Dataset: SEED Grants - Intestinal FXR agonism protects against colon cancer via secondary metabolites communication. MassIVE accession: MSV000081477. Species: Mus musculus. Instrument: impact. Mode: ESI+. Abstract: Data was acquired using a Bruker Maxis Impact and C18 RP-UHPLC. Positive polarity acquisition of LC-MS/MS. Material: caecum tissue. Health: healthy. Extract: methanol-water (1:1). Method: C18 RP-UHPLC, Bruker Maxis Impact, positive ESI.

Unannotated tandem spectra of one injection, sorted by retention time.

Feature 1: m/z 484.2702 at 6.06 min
#m/z,Relative
484.2696,0.718
469.2470,0.064
212.1379,0.170
211.1337,1.000
210.1276,0.224
198.1215,0.160
197.1181,1.000
196.1119,0.285

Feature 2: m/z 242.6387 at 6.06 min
#m/z,Relative
212.1382,0.048
211.1327,0.080
210.1273,0.040
198.1223,0.159
197.1174,1.000
196.1114,0.402
183.1038,0.036
182.0948,0.060
163.0627,0.093
155.0849,0.046
98.0581,0.031

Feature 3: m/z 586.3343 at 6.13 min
#m/z,Relative
568.3265,0.100
558.0239,0.120
516.3080,0.097
495.2881,0.205
494.2868,0.269
483.3459,0.107
350.2472,0.100
287.0717,0.141
286.0675,0.220
270.2750,0.097
253.2762,0.083
252.2693,1.000
243.0254,0.099
225.0173,0.110
211.1304,0.160
110.0706,0.084
109.1042,0.087
98.9839,0.128

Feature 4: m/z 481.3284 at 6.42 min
#m/z,Relative
481.3305,1.000
479.3083,0.086
478.3354,0.035
461.1932,0.033
404.8296,0.032
349.0990,0.032
339.9629,0.033
316.3475,0.034
269.1571,0.032
259.1129,0.034
211.1324,0.046
197.1200,0.073
196.1148,0.077
189.0773,0.032
175.1433,0.031
162.1327,0.031
149.0931,0.064
130.9991,0.034

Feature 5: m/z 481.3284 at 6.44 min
#m/z,Relative
481.3295,1.000
479.3009,0.081
463.3105,0.044
439.2619,0.042
434.2793,0.042
404.7812,0.049
369.2914,0.058
344.8531,0.050
302.3225,0.048
298.6713,0.050
258.8979,0.039
251.0396,0.042
238.1208,0.043
237.1222,0.046
197.1121,0.039
196.1122,0.151
195.0387,0.054
182.0899,0.039

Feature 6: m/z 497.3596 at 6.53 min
#m/z,Relative
497.3589,0.569
478.3207,0.071
314.2863,0.031
313.2744,0.095
258.1093,0.083
185.0777,0.236
184.0726,1.000
124.9984,0.092
104.1067,0.146

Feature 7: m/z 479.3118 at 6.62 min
#m/z,Relative
479.3137,0.319
477.2916,0.057
461.2890,0.033
355.2141,0.063
354.1835,0.039
353.1891,0.031
339.2366,0.035
281.2354,0.030
247.0777,0.031
197.1181,0.240
196.1112,1.000
183.1015,0.036
181.0885,0.076
180.0709,0.046
171.1171,0.035
159.1195,0.046
121.0989,0.036
120.0910,0.036

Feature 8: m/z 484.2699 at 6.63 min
#m/z,Relative
198.1211,0.150
197.1180,1.000
196.1117,0.215
183.1020,0.032

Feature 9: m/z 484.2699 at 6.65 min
#m/z,Relative
198.1213,0.142
197.1181,1.000
196.1120,0.240

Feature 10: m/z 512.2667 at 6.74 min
#m/z,Relative
404.3202,0.030
370.1692,0.031
226.1166,0.151
225.1123,1.000
224.1111,0.234
211.1356,0.073
197.1145,0.062
184.0879,0.318
183.0810,0.110
113.1339,0.030

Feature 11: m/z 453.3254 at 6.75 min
#m/z,Relative
453.3190,1.000
361.2673,0.083
320.2415,0.086
243.2159,0.098
235.1669,0.091
202.8930,0.082
199.1524,0.098
189.1637,0.212
183.1027,0.175
182.0979,0.149
176.1021,0.082
175.1459,0.151
159.1165,0.099
153.0605,0.088
147.1178,0.122
137.0947,0.081
133.1024,0.166
115.0394,0.108

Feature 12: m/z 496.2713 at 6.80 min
#m/z,Relative
496.2688,0.337
482.2519,0.033
477.3057,0.031
427.2333,0.033
320.8348,0.031
309.1818,0.031
277.1841,0.039
212.1359,0.205
211.1342,1.000
210.1272,0.123
198.1203,0.084
197.1183,0.604
196.1106,0.150
194.0960,0.049
189.0048,0.061
178.0296,0.031
121.0633,0.039
109.0657,0.057
